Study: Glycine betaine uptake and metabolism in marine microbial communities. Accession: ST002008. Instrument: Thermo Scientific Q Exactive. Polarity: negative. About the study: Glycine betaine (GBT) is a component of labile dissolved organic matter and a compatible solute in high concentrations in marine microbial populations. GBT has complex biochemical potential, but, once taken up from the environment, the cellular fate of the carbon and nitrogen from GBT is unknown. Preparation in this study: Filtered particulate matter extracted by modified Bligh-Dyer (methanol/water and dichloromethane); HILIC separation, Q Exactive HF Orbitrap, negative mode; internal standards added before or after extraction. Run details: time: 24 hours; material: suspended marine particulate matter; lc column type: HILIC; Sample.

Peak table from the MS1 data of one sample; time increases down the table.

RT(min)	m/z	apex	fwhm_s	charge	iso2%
0.05	208.0437	1.9e5	6	-	-
0.05	198.0225	1.1e5	5	-	-
0.05	148.1122	8.0e4	6	-	-
0.05	142.9965	7.7e4	6	-	-
0.06	228.0700	4.8e5	5	-	-
0.06	186.0025	5.3e4	5	-	-
0.08	72.9919	6.9e5	5	-	-
0.08	138.0302	5.2e5	7	-	-
0.08	84.0192	5.1e5	6	-	-
0.08	87.0077	4.4e5	6	-	-
0.08	73.0157	3.5e5	6	-	-
0.08	96.9687	3.5e5	13	-	-
0.08	114.0186	3.5e5	11	-	-
0.08	100.0030	3.0e5	5	-	-
0.08	99.0077	1.9e5	5	-	-
0.08	112.0030	1.4e5	7	-	-
0.08	141.0193	1.0e5	5	-	-
0.08	109.9984	8.1e4	6	-	-
0.11	109.9410	5.2e5	4	-	-
0.11	115.0027	3.7e5	17	-	-
0.11	88.0029	3.1e5	6	-	-
0.11	87.0189	1.9e5	39	-	-
0.11	112.9846	1.5e5	18	-	-
0.11	63.9913	1.2e5	4	-	-
0.13	239.1057	2.0e5	20	-	-
0.13	224.0942	1.3e5	11	-	-
0.15	146.9652	2.6e5	9	-	-
0.15	201.9059	2.0e5	6	-	-
0.15	61.0266	1.9e5	12	-	-
0.15	154.0866	1.4e5	49	-	-
0.16	117.0184	5.6e5	21	-	-
0.16	85.0284	2.9e5	10	-	-
0.16	283.6374	9.3e4	16	-	-
0.18	73.0283	4.5e5	32	-	-
0.18	134.0715	4.3e5	8	-	-
0.18	112.9982	3.2e5	20	-	-
0.18	225.0894	3.0e5	22	-	-
0.18	123.0667	2.8e5	15	-	-
0.18	228.1212	1.6e5	11	-	-
0.20	72.0080	5.7e5	50	-	-
0.20	87.0440	4.4e5	125	-	-
0.20	91.0210	3.7e5	67	-	-
0.20	284.2681	3.3e5	88	-	-
0.21	228.1171	2.1e5	6	-	-
0.21	138.9096	2.1e5	36	-	-
0.21	128.0093	1.6e5	8	-	-
0.21	107.0371	1.3e5	7	-	-
0.21	101.0233	1.2e5	11	-	-
0.26	146.0716	6.0e5	10	-	-
0.26	216.0891	5.6e5	6	-	-
0.26	185.0828	4.6e5	6	-	-
0.26	213.0892	4.2e5	13	-	-
0.26	210.0784	4.0e5	22	-	-
0.26	162.0778	3.4e5	14	-	-
0.26	161.0826	3.3e5	22	-	-
0.26	156.0560	2.6e5	12	-	-
0.26	188.0936	2.1e5	22	-	-
0.26	204.0888	1.4e5	10	-	-
0.29	256.8465	2.1e5	17	-	-
0.29	128.0343	1.7e5	47	-	-
0.29	146.0238	1.0e5	7	-	-
0.36	60.9793	3.6e5	13	-	-
0.36	61.0269	3.2e5	14	-	-
0.36	61.0037	2.9e5	16	-	-
0.36	90.9702	1.5e5	11	-	-
0.36	311.1692	1.3e5	17	-	-
0.37	187.0620	2.0e5	6	-	-
0.37	129.0912	1.9e5	53	-	-
0.37	202.0733	1.8e5	8	-	-
0.37	115.0391	1.6e5	67	-	-
0.37	196.0625	1.3e5	8	-	-
0.37	122.9665	1.3e5	7	-	-
0.39	214.0807	2.3e5	15	-	-
0.39	228.1077	2.0e5	13	-	-
0.39	133.0592	1.4e5	6	-	-
0.40	111.0554	5.4e5	10	-	-
0.40	95.0240	4.2e5	7	-	-
0.40	193.0503	2.2e5	35	-	-
0.40	116.0244	1.7e5	6	-	-
0.42	107.0241	3.2e5	6	-	-
0.42	65.9973	3.1e5	4	-	-
0.42	108.0556	2.3e5	8	-	-
0.42	74.0235	2.3e5	11	-	-
0.42	60.9775	1.9e5	11	-	-
0.42	111.0190	1.5e5	9	-	-
0.42	94.0288	1.1e5	8	-	-
0.43	100.0393	4.5e5	51	-	-
0.43	157.0117	1.4e5	25	-	-
0.43	325.1847	1.3e5	13	-	-
0.45	161.0462	1.4e5	9	-	-
0.45	188.9389	1.2e5	17	-	-
0.47	195.9055	1.1e5	11	-	-
0.48	228.0996	1.7e5	7	-	-
0.51	92.0495	1.8e5	44	-	-
0.51	63.9995	1.5e5	20	-	-
0.53	194.9055	6.8e5	44	-	-
0.56	102.0550	9.9e4	12	-	-
0.58	146.9652	1.2e5	12	-	-
0.59	122.9666	1.1e5	8	-	-
0.61	228.9320	1.4e5	17	-	-
